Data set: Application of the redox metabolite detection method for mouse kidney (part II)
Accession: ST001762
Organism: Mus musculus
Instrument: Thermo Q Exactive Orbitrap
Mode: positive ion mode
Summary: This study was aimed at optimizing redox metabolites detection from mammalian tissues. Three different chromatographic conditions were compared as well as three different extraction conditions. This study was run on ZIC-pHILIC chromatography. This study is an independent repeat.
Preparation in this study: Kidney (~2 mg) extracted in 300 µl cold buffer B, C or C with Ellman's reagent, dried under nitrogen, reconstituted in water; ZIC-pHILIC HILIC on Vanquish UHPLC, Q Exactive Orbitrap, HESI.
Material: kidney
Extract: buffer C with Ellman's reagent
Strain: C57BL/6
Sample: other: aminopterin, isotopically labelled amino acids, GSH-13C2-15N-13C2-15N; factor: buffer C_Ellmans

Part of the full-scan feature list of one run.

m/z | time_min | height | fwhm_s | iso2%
320.037 | 9.74 | 3.1e5 | 15 | -
629.137 | 9.74 | 3.0e5 | 9 | -
311.160 | 9.74 | 2.8e5 | 18 | -
668.156 | 9.74 | 2.8e5 | 9 | -
734.570 | 9.74 | 2.8e5 | 41 | -
161.128 | 9.74 | 2.1e5 | 21 | -
251.185 | 9.74 | 1.7e5 | 85 | -
103.956 | 9.74 | 1.5e5 | 45 | -
306.129 | 9.74 | 1.5e5 | 12 | -
524.185 | 9.74 | 1.5e5 | 12 | -
73.065 | 9.74 | 9.6e4 | 18 | -
127.075 | 9.74 | 7.6e4 | 18 | -
184.005 | 9.76 | 5.8e5 | 13 | -
262.103 | 9.76 | 3.1e5 | 13 | -
742.107 | 9.76 | 2.9e5 | 9 | -
346.197 | 9.76 | 2.8e5 | 15 | -
242.059 | 9.76 | 1.9e5 | 12 | -
353.109 | 9.76 | 1.8e5 | 9 | -
439.104 | 9.76 | 1.7e5 | 9 | -
125.071 | 9.76 | 1.7e5 | 118 | -
260.124 | 9.76 | 1.4e5 | 12 | -
285.119 | 9.79 | 7.1e5 | 13 | -
421.111 | 9.79 | 6.9e5 | 12 | -
329.149 | 9.79 | 5.7e5 | 16 | -
409.154 | 9.79 | 1.8e5 | 13 | -
136.105 | 9.79 | 1.4e5 | 31 | -
80.973 | 9.79 | 1.2e5 | 13 | -
90.091 | 9.79 | 1.0e5 | 10 | -
120.089 | 9.79 | 9.8e4 | 23 | -
118.064 | 9.81 | 8.3e5 | 9 | -
101.035 | 9.81 | 6.5e5 | 7 | -
720.126 | 9.81 | 5.9e5 | 13 | -
118.066 | 9.81 | 5.1e5 | 10 | -
263.049 | 9.81 | 4.3e5 | 20 | -
423.075 | 9.81 | 3.8e5 | 9 | -
710.117 | 9.81 | 3.3e5 | 10 | -
332.331 | 9.81 | 3.0e5 | 60 | -
775.135 | 9.81 | 2.6e5 | 9 | -
516.153 | 9.81 | 2.3e5 | 7 | -
407.115 | 9.81 | 2.2e5 | 12 | -
538.163 | 9.81 | 1.6e5 | 16 | -
690.136 | 9.81 | 1.5e5 | 16 | -
71.073 | 9.81 | 1.3e5 | 6 | -
339.108 | 9.84 | 6.0e5 | 9 | -
187.001 | 9.84 | 3.0e5 | 16 | -
156.042 | 9.84 | 2.7e5 | 13 | -
214.083 | 9.84 | 1.9e5 | 16 | -
238.099 | 9.84 | 1.9e5 | 96 | -
442.206 | 9.84 | 1.9e5 | 9 | -
421.336 | 9.84 | 1.8e5 | 56 | -
184.416 | 9.84 | 1.2e5 | 12 | -
183.734 | 9.84 | 1.0e5 | 12 | -
91.769 | 9.84 | 7.0e4 | 15 | -
427.106 | 9.86 | 8.3e5 | 10 | -
298.096 | 9.86 | 8.2e5 | 20 | -
119.086 | 9.86 | 6.4e5 | 660 | -
306.075 | 9.86 | 5.2e5 | 15 | -
230.991 | 9.86 | 5.0e5 | 15 | -
531.137 | 9.86 | 5.0e5 | 15 | -
340.028 | 9.86 | 4.2e5 | 22 | -
222.029 | 9.86 | 4.1e5 | 15 | -
395.161 | 9.86 | 4.0e5 | 10 | -
111.092 | 9.86 | 3.9e5 | 108 | -
417.187 | 9.86 | 3.7e5 | 15 | -
412.113 | 9.86 | 3.4e5 | 12 | -
743.145 | 9.86 | 2.3e5 | 10 | -
792.589 | 9.86 | 2.2e5 | 29 | -
483.054 | 9.86 | 2.0e5 | 9 | -
320.074 | 9.86 | 1.5e5 | 12 | -
200.164 | 9.86 | 1.5e5 | 416 | -
74.098 | 9.86 | 1.5e5 | 13 | -
499.240 | 9.88 | 6.1e5 | 12 | -
74.024 | 9.88 | 4.4e5 | 12 | -
144.065 | 9.88 | 4.3e5 | 15 | -
582.061 | 9.88 | 3.4e5 | 18 | -
86.096 | 9.88 | 3.1e5 | 15 | -
410.059 | 9.88 | 2.8e5 | 10 | -
617.180 | 9.88 | 2.1e5 | 48 | -
100.076 | 9.88 | 1.5e5 | 20 | -
117.091 | 9.88 | 8.7e4 | 22 | -
271.103 | 9.91 | 8.0e5 | 15 | -
113.107 | 9.91 | 5.4e5 | 87 | -
441.176 | 9.91 | 3.9e5 | 7 | -
345.106 | 9.91 | 3.5e5 | 14 | -
252.108 | 9.91 | 3.4e5 | 25 | -
116.071 | 9.91 | 2.9e5 | 10 | -
139.055 | 9.91 | 1.7e5 | 15 | -
400.051 | 9.91 | 1.4e5 | 6 | -
188.997 | 9.91 | 1.1e5 | 13 | -
72.081 | 9.91 | 1.0e5 | 9 | -
141.091 | 9.91 | 9.1e4 | 18 | -
139.123 | 9.93 | 7.6e5 | 105 | -
182.165 | 9.93 | 3.5e5 | 126 | -
184.103 | 9.93 | 2.8e5 | 10 | -
704.578 | 9.93 | 2.3e5 | 55 | -
232.986 | 9.93 | 1.9e5 | 15 | -
296.160 | 9.93 | 1.8e5 | 14 | -
470.030 | 9.93 | 1.7e5 | 10 | -
436.075 | 9.93 | 1.6e5 | 9 | -
248.053 | 9.93 | 1.5e5 | 10 | -
